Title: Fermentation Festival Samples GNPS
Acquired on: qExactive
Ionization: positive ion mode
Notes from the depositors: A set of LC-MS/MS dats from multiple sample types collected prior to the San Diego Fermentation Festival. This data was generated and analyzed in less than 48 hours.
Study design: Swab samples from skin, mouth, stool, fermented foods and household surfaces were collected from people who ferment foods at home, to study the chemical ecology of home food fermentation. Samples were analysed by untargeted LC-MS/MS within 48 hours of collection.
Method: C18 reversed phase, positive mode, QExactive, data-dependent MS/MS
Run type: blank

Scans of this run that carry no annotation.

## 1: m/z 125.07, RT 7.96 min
-----
[125.0711, 100],
[107.0861, 1],
[107.0606, 1]
-----

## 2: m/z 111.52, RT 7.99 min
-----
[100.9572, 100],
[102.9566, 80],
[104.9519, 58]
-----

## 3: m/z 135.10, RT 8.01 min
-----
[107.0858, 100],
[107.0496, 10],
[105.0705, 7],
[124.9503, 5]
-----

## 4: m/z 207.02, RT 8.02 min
-----
[115.9642, 100],
[133.9744, 22],
[184.0017, 10],
[165.1132, 10],
[165.9910, 9],
[116.9719, 6],
[148.0867, 2]
-----

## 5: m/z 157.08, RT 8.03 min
-----
[115.9642, 100],
[157.0834, 47],
[133.9745, 19]
-----

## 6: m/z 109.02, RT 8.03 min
-----
[109.0763, 100],
[109.1013, 11]
-----

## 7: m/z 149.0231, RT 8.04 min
-----
[149.0232, 100],
[121.0285, 18],
[105.0337, 13],
[121.1010, 3],
[131.0490, 3]
-----

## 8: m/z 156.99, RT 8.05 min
-----
[115.9642, 100],
[133.9746, 21],
[116.9721, 2]
-----

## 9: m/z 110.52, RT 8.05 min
-----
[106.0152, 100],
[102.9565, 56]
-----

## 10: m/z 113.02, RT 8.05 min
-----
[102.9547, 100]
-----

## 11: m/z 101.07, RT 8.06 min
-----
[101.0712, 100],
[101.0792, 18],
[101.1156, 2],
[101.1076, 2],
[100.9571, 2]
-----

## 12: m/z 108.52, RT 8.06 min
-----
[108.0811, 100],
[108.0449, 5]
-----

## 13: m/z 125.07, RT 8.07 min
-----
[125.0710, 100],
[107.0600, 1]
-----

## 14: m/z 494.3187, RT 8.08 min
-----
[365.1671, 100],
[309.1046, 82],
[253.0421, 35],
[421.2292, 6]
-----

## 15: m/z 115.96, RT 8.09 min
-----
[116.1436, 100],
[116.1072, 74],
[115.9641, 53],
[116.0707, 18],
[116.0820, 6]
-----

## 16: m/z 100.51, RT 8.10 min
-----
[100.0760, 100],
[100.1123, 11],
[100.9570, 3]
-----

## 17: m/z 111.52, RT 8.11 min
-----
[102.9564, 100],
[100.9570, 99],
[107.0127, 37],
[104.9520, 30],
[106.0152, 23]
-----

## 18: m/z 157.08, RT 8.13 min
-----
[115.9642, 100],
[157.0836, 42],
[133.9746, 20]
-----

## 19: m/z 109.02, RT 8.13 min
-----
[109.0763, 100],
[109.1015, 7]
-----

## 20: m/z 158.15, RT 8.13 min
-----
[158.1538, 100],
[102.0916, 22],
[115.9643, 3],
[111.9692, 2],
[110.9086, 1],
[132.9906, 1]
-----

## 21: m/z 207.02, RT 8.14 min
-----
[115.9643, 100],
[133.9744, 17],
[165.1137, 11],
[184.0013, 11],
[165.9907, 8],
[116.9721, 5],
[148.0864, 2]
-----

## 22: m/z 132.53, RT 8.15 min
-----
[117.9596, 100],
[118.9676, 23],
[115.9642, 9],
[101.0119, 5],
[100.0144, 5],
[100.9571, 3],
[107.0128, 3]
-----

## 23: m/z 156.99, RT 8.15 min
-----
[115.9643, 100],
[133.9748, 21],
[116.9720, 3]
-----

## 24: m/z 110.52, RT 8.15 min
-----
[102.9567, 100]
-----

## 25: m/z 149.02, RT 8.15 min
-----
[149.0232, 100],
[121.0285, 16],
[105.0337, 12],
[121.9665, 2],
[121.1010, 2],
[131.0492, 1]
-----

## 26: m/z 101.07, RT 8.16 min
-----
[101.0713, 100],
[101.0792, 17],
[101.1078, 5],
[101.0350, 2]
-----

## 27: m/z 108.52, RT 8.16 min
-----
[108.0811, 100],
[108.0562, 4]
-----

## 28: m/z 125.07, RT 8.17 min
-----
[125.0711, 100],
[107.0606, 2]
-----

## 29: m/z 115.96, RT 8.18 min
-----
[116.1434, 100],
[115.9642, 41],
[116.1069, 35],
[116.0709, 18],
[116.0999, 5]
-----

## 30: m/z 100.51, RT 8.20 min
-----
[100.0760, 100],
[100.1123, 9],
[100.9570, 1]
-----

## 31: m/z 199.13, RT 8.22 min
-----
[199.1303, 100],
[100.0760, 31],
[111.1170, 17],
[158.1538, 11],
[112.0504, 2]
-----

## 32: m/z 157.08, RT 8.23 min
-----
[115.9643, 100],
[157.0837, 52],
[133.9746, 26]
-----

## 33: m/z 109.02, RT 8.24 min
-----
[109.0763, 100],
[109.1015, 4]
-----

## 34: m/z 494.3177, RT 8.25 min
-----
[365.1673, 100],
[309.1044, 83],
[253.0418, 40],
[336.8022, 14],
[381.7998, 10],
[421.2258, 8],
[318.7921, 5],
[426.7970, 4],
[146.9935, 3],
[427.7398, 3],
[176.0032, 2],
[355.1149, 2],
[129.9394, 2],
[132.1121, 2]
-----

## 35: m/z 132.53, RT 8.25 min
-----
[117.9596, 100],
[118.9675, 25],
[115.9641, 9],
[100.0142, 5],
[100.9569, 3],
[101.0109, 2]
-----

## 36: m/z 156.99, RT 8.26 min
-----
[115.9643, 100],
[133.9747, 20]
-----

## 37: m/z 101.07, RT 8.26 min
-----
[101.0713, 100],
[101.0793, 16],
[101.1077, 5],
[101.0349, 2],
[101.1159, 1]
-----

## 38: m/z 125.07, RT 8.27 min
-----
[125.0710, 100],
[107.0603, 2],
[107.0858, 2],
[108.0636, 1],
[116.9719, 1]
-----

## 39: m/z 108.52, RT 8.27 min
-----
[104.4745, 100],
[105.6601, 97]
-----

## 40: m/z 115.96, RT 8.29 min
-----
[116.1437, 100],
[116.1072, 44],
[115.9643, 24],
[116.0710, 6],
[116.0816, 6]
-----

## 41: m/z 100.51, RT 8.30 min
-----
[100.0760, 100],
[100.1123, 11],
[100.0506, 1]
-----

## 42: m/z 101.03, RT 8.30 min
-----
[101.0713, 100],
[101.0792, 14],
[101.0350, 10],
[101.1077, 5],
[101.1147, 1]
-----

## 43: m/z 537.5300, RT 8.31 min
-----
[282.2787, 100],
[281.2946, 22],
[299.3051, 11],
[300.0616, 5],
[299.0622, 3]
-----

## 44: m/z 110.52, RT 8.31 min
-----
[102.9567, 100]
-----

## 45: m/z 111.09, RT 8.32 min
-----
[111.0919, 100],
[102.9564, 6],
[106.0148, 5]
-----

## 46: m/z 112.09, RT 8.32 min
-----
[112.0873, 100],
[100.9572, 5],
[104.9521, 2],
[107.0129, 1]
-----

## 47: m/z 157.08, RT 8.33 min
-----
[115.9643, 100],
[157.0837, 66],
[133.9746, 26]
-----

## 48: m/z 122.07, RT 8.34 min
-----
[122.0714, 100],
[103.9560, 3],
[107.0483, 2]
-----

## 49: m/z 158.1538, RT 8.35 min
-----
[158.1537, 100],
[102.0916, 20],
[116.0454, 1],
[115.9641, 1]
-----

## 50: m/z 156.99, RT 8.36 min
-----
[115.9643, 100],
[133.9746, 21]
-----

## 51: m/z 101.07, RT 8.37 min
-----
[101.0713, 100],
[101.0350, 16],
[101.0793, 15],
[101.1077, 9]
-----

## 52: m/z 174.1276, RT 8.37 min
-----
[174.1275, 100],
[146.0962, 27],
[132.0806, 11],
[118.0650, 5],
[145.0885, 2],
[134.0954, 2],
[159.1042, 2],
[125.0718, 1],
[147.9936, 1]
-----

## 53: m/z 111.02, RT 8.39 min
-----
[102.9566, 100],
[106.0156, 60]
-----

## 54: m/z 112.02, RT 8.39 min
-----
[100.9572, 100],
[104.9523, 39],
[100.0142, 23]
-----

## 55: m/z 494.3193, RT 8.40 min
-----
[365.1669, 100],
[309.1048, 76],
[253.0420, 36],
[336.8026, 18],
[426.7978, 14],
[318.7933, 9],
[381.8007, 5],
[365.1241, 4],
[408.7885, 3],
[394.0099, 3],
[123.9937, 2],
[130.0732, 2]
-----

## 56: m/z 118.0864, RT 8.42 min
-----
[118.0864, 100],
[100.1124, 11],
[115.9639, 1]
-----

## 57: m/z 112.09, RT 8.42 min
-----
[112.0872, 100],
[100.9572, 1],
[104.9518, 1]
-----

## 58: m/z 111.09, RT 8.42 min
-----
[111.0919, 100],
[106.0151, 1],
[102.9564, 1]
-----

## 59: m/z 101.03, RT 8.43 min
-----
[101.0713, 100],
[101.0349, 32],
[101.1077, 19]
-----

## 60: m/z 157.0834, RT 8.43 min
-----
[157.0835, 100],
[115.9642, 98],
[133.9741, 15],
[139.1111, 3],
[115.0870, 3],
[116.9713, 3],
[121.1560, 2]
-----

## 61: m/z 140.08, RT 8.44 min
-----
[116.9720, 100],
[140.0816, 40],
[122.0714, 26],
[123.0918, 6]
-----

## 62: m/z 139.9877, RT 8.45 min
-----
[116.9721, 100],
[122.0714, 28],
[123.0917, 3],
[139.9875, 2]
-----

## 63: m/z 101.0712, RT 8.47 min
-----
[101.0712, 100],
[101.0349, 35],
[101.1076, 22]
-----

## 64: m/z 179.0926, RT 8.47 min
-----
[137.0820, 100],
[179.0926, 29],
[162.1024, 6],
[138.1026, 6],
[136.0867, 5],
[120.0557, 5],
[110.0717, 3],
[161.0816, 2]
-----

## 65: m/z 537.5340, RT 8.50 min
-----
[282.2786, 100],
[281.2947, 22],
[299.3051, 13],
[300.0623, 2],
[299.0616, 2]
-----

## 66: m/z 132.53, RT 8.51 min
-----
[117.9596, 100],
[118.9676, 36],
[115.9641, 8],
[105.0701, 7],
[121.9660, 6],
[109.9488, 6],
[123.9640, 4],
[116.0957, 3]
-----

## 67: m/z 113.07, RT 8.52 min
-----
[113.1073, 100],
[113.0711, 92],
[113.0903, 86],
[113.0598, 30]
-----

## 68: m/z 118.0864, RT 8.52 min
-----
[118.0864, 100],
[100.1125, 19]
-----

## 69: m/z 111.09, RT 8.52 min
-----
[111.0919, 100],
[111.0675, 4],
[110.0716, 4],
[111.0562, 3],
[111.0443, 1]
-----

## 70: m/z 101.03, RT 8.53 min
-----
[101.0713, 100],
[101.0349, 46],
[101.1077, 21]
-----

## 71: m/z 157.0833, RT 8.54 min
-----
[115.9642, 100],
[157.0838, 93],
[133.9746, 16],
[111.0747, 5],
[140.1182, 4],
[111.0919, 4]
-----

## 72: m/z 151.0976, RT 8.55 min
-----
[151.0975, 100],
[111.0793, 63],
[110.0715, 48],
[124.0868, 14],
[134.0709, 12],
[107.0858, 10],
[109.0763, 10],
[109.0650, 2],
[107.0608, 2],
[123.0797, 2],
[108.0560, 1],
[109.1013, 1],
[105.0700, 1],
[133.1011, 1]
-----

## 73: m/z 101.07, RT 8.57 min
-----
[101.0713, 100],
[101.0348, 47],
[101.1076, 32]
-----

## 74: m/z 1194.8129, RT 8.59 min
-----
[563.2265, 100],
[619.2892, 56],
[731.4151, 52],
[675.3518, 50],
[219.1741, 47],
[787.4746, 15],
[843.5388, 10],
[899.5999, 10],
[415.1754, 9],
[711.2777, 8],
[163.1116, 6],
[205.1212, 5],
[471.2391, 5],
[767.3415, 2]
-----

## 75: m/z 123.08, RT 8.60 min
-----
[123.0794, 100],
[123.0917, 74],
[123.1162, 5]
-----

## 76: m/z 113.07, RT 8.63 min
-----
[113.1075, 100],
[113.0904, 71],
[113.0712, 68],
[113.0837, 17],
[113.0602, 16]
-----

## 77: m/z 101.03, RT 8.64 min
-----
[101.0713, 100],
[101.0349, 62],
[101.1077, 37],
[101.0792, 13]
-----

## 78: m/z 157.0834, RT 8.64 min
-----
[115.9642, 100],
[157.0838, 69],
[133.9747, 20],
[140.1175, 6],
[111.0920, 4],
[111.0744, 4],
[114.1028, 4],
[139.1116, 3]
-----

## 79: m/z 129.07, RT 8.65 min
-----
[112.0952, 100],
[111.0921, 11],
[111.0805, 3],
[101.0711, 3]
-----

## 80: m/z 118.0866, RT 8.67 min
-----
[118.0864, 100],
[100.1124, 34]
-----

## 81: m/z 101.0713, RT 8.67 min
-----
[101.0713, 100],
[101.0349, 66],
[101.1077, 41]
-----

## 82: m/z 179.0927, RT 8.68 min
-----
[137.0820, 100],
[179.0925, 21],
[138.1022, 7],
[120.0557, 4],
[162.1022, 4],
[161.0816, 4],
[136.0869, 3],
[110.0714, 3]
-----

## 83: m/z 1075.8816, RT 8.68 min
-----
[229.0010, 100],
[601.4868, 55],
[769.6731, 30],
[213.0058, 27],
[171.0137, 25],
[214.9852, 24],
[247.0113, 23],
[325.0768, 21],
[232.9963, 18],
[267.0889, 17],
[281.1049, 9],
[433.2972, 9],
[197.0119, 9],
[239.1123, 8]
-----

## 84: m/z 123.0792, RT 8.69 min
-----
[123.0799, 100],
[105.4876, 5]
-----

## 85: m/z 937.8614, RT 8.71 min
-----
[229.0009, 100],
[214.9851, 49],
[213.0060, 44],
[247.0119, 32],
[232.9956, 28],
[937.8566, 26],
[197.0114, 25],
[198.9900, 18],
[230.9810, 9],
[435.2766, 4],
[248.9922, 4],
[231.0173, 3],
[898.4670, 3],
[801.3597, 3]
-----

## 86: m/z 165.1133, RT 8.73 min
-----
[165.1132, 100],
[124.0869, 61],
[148.0867, 36],
[122.0713, 19],
[123.0914, 15],
[111.0917, 13],
[125.0947, 10],
[107.0605, 10],
[123.0667, 9],
[137.0958, 9],
[119.0855, 8],
[138.1022, 7],
[123.0791, 6],
[109.0760, 6]
-----

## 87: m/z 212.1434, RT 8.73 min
-----
[212.1431, 100],
[181.1008, 31],
[120.0806, 21],
[197.1324, 3],
[170.1900, 3]
-----

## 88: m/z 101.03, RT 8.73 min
-----
[101.0714, 100],
[101.0349, 82],
[101.1077, 39],
[101.0792, 14]
-----

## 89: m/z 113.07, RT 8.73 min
-----
[113.1074, 100],
[113.0904, 70],
[113.0713, 49],
[113.0838, 11],
[113.0596, 9]
-----

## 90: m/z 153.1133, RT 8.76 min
-----
[112.0871, 100],
[153.1133, 66],
[136.0868, 32],
[111.0919, 19],
[110.0714, 17],
[111.0798, 8],
[117.9593, 5],
[101.0113, 4],
[107.0858, 3],
[109.0764, 3],
[135.1170, 2],
[140.9755, 2],
[111.0669, 2],
[126.1025, 2]
-----

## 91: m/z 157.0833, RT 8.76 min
-----
[115.9643, 100],
[157.0836, 80],
[133.9746, 22],
[111.0920, 5],
[139.1119, 5]
-----
